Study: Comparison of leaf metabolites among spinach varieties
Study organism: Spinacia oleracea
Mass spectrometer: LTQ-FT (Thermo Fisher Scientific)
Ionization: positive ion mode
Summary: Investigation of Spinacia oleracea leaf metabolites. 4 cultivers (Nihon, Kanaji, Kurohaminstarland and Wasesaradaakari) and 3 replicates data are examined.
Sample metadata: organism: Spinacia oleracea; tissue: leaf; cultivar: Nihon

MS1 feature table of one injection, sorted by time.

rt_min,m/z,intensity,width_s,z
46.93,380.033,6.2e4,18,-
47.05,378.035,2.5e5,28,-
47.05,235.180,1.8e5,41,1
47.75,235.180,2.0e5,11,1
47.78,376.038,4.2e5,198,-
47.81,378.035,3.7e5,101,1
47.84,235.180,2.1e5,11,1
47.84,643.588,1.3e5,59,-
47.84,583.415,7.3e4,13,1
47.87,786.602,4.0e5,75,-
47.93,235.181,1.7e5,12,-
47.93,377.042,6.2e4,34,1
47.96,769.487,8.1e4,61,-
48.02,601.426,6.5e5,37,1
48.02,787.606,2.2e5,73,1
48.05,766.539,6.2e4,71,-
48.19,764.531,4.1e5,69,1
48.22,585.451,1.0e6,45,1
48.22,778.548,1.7e5,49,1
48.22,626.478,1.1e5,42,-
48.22,567.441,5.7e4,36,1
48.25,747.505,6.5e5,47,1
48.25,377.041,6.0e4,37,-
48.25,1102.701,5.6e4,109,1
48.27,1355.782,6.6e4,57,1
48.30,644.592,6.0e4,27,-
48.33,1101.697,8.3e4,145,-
48.45,666.604,9.3e4,59,-
48.86,235.180,2.0e5,91,1
48.89,380.032,8.1e4,23,-
48.89,540.612,6.0e4,124,-
49.02,810.416,9.7e4,278,1
49.21,378.035,2.8e5,27,-
49.94,235.180,2.1e5,28,-
50.25,235.180,2.2e5,9,1
50.38,378.035,3.0e5,51,-
50.38,380.032,9.2e4,26,-
50.51,607.265,5.4e4,157,-
50.54,376.038,4.4e5,98,-
50.54,378.035,3.7e5,13,1
50.54,235.181,2.6e5,17,1
50.72,235.180,2.5e5,30,1
50.82,377.041,6.5e4,89,-
50.85,619.436,1.5e5,13,1
50.85,618.428,5.6e4,15,-
50.85,617.420,5.5e4,11,-
51.04,377.041,6.3e4,13,-
51.21,235.180,2.8e5,41,-
51.21,380.032,1.1e5,49,-
51.34,607.291,7.0e5,24,1
51.37,607.274,5.6e4,24,1
51.50,236.184,6.2e4,21,-
51.58,236.184,6.4e4,8,-
51.67,236.184,6.3e4,20,-
51.69,235.181,2.7e5,12,1
51.72,609.280,5.0e5,1514,1
51.72,376.038,4.7e5,48,1
51.72,1123.678,2.6e5,245,1
51.72,380.032,1.2e5,28,1
51.72,956.632,6.0e4,28,1
51.75,235.180,3.3e5,28,1
51.83,379.038,5.3e4,42,-
51.98,235.180,2.6e5,23,-
52.07,376.038,4.2e5,96,1
52.10,236.184,6.2e4,18,-
52.16,380.032,8.8e4,13,-
52.19,401.284,6.6e4,11,1
52.28,235.180,2.4e5,19,-
52.47,378.035,3.3e5,10,1
52.50,236.184,5.6e4,14,-
52.54,235.180,2.8e5,33,1
52.54,377.041,6.3e4,23,-
52.89,380.032,9.9e4,23,-
52.89,377.041,5.7e4,66,-
52.89,236.184,5.4e4,39,-
53.05,235.180,2.4e5,11,-
53.05,380.032,8.4e4,7,-
53.14,235.180,2.4e5,30,-
53.20,617.420,1.5e5,18,1
53.29,599.409,5.4e5,38,1
53.32,766.547,8.3e4,25,1
53.61,380.032,7.6e4,26,-
53.61,601.425,6.2e4,17,1
53.61,615.404,5.3e4,19,1
53.63,235.180,2.3e5,15,1
53.63,583.414,7.2e4,17,1
53.69,380.032,7.3e4,12,-
53.75,235.181,2.2e5,14,-
54.09,792.563,1.6e5,44,-
54.12,806.579,7.6e4,43,1
54.33,613.483,1.7e5,33,1
54.44,793.567,7.6e4,43,-
54.44,797.519,6.5e4,54,-
54.57,235.181,2.4e5,15,1
54.57,380.032,8.1e4,57,-
54.61,1124.682,1.1e5,36,-
54.76,1123.679,1.6e5,36,-
54.85,376.038,3.2e5,84,-
54.88,235.180,2.6e5,69,-
54.88,380.032,8.5e4,19,-
